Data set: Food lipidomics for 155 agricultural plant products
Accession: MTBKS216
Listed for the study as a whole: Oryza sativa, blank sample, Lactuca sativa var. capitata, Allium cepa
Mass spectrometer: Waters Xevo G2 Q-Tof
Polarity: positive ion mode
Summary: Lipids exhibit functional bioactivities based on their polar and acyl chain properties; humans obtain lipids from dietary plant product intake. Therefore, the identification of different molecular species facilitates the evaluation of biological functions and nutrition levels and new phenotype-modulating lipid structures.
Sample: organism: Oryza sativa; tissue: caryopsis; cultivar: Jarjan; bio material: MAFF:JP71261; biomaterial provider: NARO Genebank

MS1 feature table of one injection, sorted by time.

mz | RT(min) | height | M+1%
285.1670 | 0.36 | 8.0e2 | -
223.1683 | 0.36 | 7.6e2 | -
115.0776 | 0.36 | 7.5e2 | -
239.1600 | 0.36 | 7.0e2 | -
179.1091 | 0.36 | 6.2e2 | -
319.1977 | 0.36 | 5.9e2 | -
225.1479 | 0.36 | 8.9e2 | -
253.1436 | 0.37 | 1.3e3 | -
241.1454 | 0.37 | 9.4e2 | -
269.1792 | 0.37 | 7.0e2 | -
185.1190 | 0.37 | 1.4e3 | -
261.1494 | 0.37 | 1.4e3 | -
209.1526 | 0.37 | 1.2e3 | -
187.0989 | 0.37 | 8.3e2 | -
285.1294 | 0.37 | 7.6e2 | -
334.2028 | 0.37 | 6.6e2 | -
212.1676 | 0.37 | 6.5e2 | -
211.0997 | 0.38 | 9.8e2 | -
223.1347 | 0.38 | 8.8e2 | -
183.1378 | 0.38 | 7.2e2 | -
348.2163 | 0.38 | 7.2e2 | -
227.1977 | 0.38 | 6.1e2 | -
214.1816 | 0.38 | 1.3e3 | -
243.1261 | 0.38 | 1.3e3 | -
271.1529 | 0.38 | 1.1e3 | -
288.1807 | 0.38 | 8.9e2 | -
267.1550 | 0.38 | 8.4e2 | -
353.2277 | 0.38 | 8.2e2 | -
262.1560 | 0.39 | 1.1e3 | -
267.1234 | 0.39 | 7.8e2 | -
255.1177 | 0.39 | 6.5e2 | -
213.1116 | 0.40 | 1.1e3 | -
113.0602 | 0.40 | 7.1e2 | -
283.1556 | 0.40 | 6.5e2 | -
197.1560 | 0.40 | 9.9e2 | -
229.1444 | 0.41 | 1.6e3 | -
255.1604 | 0.41 | 1.3e3 | -
139.0759 | 0.41 | 6.7e2 | -
229.1013 | 0.41 | 6.0e2 | -
146.9842 | 0.41 | 1.4e3 | -
239.1299 | 0.41 | 1.3e3 | -
246.1676 | 0.41 | 1.0e3 | -
195.1427 | 0.41 | 9.9e2 | -
191.1420 | 0.41 | 9.1e2 | -
349.2032 | 0.41 | 8.3e2 | -
117.0929 | 0.41 | 7.2e2 | -
295.1892 | 0.41 | 6.9e2 | -
244.1871 | 0.41 | 1.1e3 | -
265.1807 | 0.41 | 6.0e2 | -
244.1925 | 0.42 | 1.6e3 | -
213.1482 | 0.42 | 1.3e3 | -
348.2775 | 0.42 | 9.2e2 | -
260.1447 | 0.42 | 1.3e3 | -
201.1163 | 0.43 | 1.7e3 | -
288.1784 | 0.43 | 7.0e2 | -
199.0962 | 0.43 | 6.4e2 | -
373.2060 | 0.43 | 6.3e2 | -
216.1965 | 0.43 | 5.9e2 | -
353.2288 | 0.43 | 9.4e2 | -
173.1190 | 0.43 | 8.9e2 | -
237.1831 | 0.43 | 6.7e2 | -
235.1322 | 0.44 | 7.8e2 | -
335.2294 | 0.44 | 6.8e2 | -
170.0920 | 0.44 | 6.3e2 | -
155.0709 | 0.44 | 1.5e3 | -
313.2069 | 0.44 | 9.4e2 | -
229.1080 | 0.44 | 7.4e2 | -
225.1513 | 0.45 | 8.3e2 | -
295.2253 | 0.45 | 1.2e3 | -
179.1100 | 0.45 | 7.0e2 | -
258.1702 | 0.45 | 6.7e2 | -
209.1186 | 0.45 | 1.2e3 | -
211.0989 | 0.45 | 8.0e2 | -
217.1048 | 0.45 | 8.0e2 | -
280.1606 | 0.45 | 6.3e2 | -
123.0797 | 0.46 | 1.2e3 | -
193.1246 | 0.46 | 8.6e2 | -
185.0811 | 0.46 | 7.9e2 | -
257.1812 | 0.46 | 7.0e2 | -
229.2004 | 0.46 | 1.7e3 | -
245.1383 | 0.46 | 1.0e3 | -
211.1735 | 0.46 | 8.7e2 | -
129.1033 | 0.46 | 7.9e2 | -
193.1603 | 0.46 | 6.9e2 | -
115.0748 | 0.47 | 9.7e2 | -
251.1811 | 0.47 | 6.8e2 | -
114.0929 | 0.47 | 6.1e2 | -
218.1382 | 0.48 | 6.5e2 | -
295.1517 | 0.48 | 5.9e2 | -
267.1581 | 0.48 | 9.5e2 | -
348.2709 | 0.48 | 8.5e2 | -
279.2299 | 0.48 | 7.3e2 | -
109.0655 | 0.48 | 6.0e2 | -
225.1473 | 0.48 | 9.4e2 | -
199.1809 | 0.48 | 9.1e2 | -
272.1515 | 0.48 | 8.2e2 | -
223.0971 | 0.48 | 6.9e2 | -
241.1422 | 0.49 | 8.5e2 | -
348.2770 | 0.49 | 6.8e2 | -
276.1427 | 0.49 | 6.6e2 | -
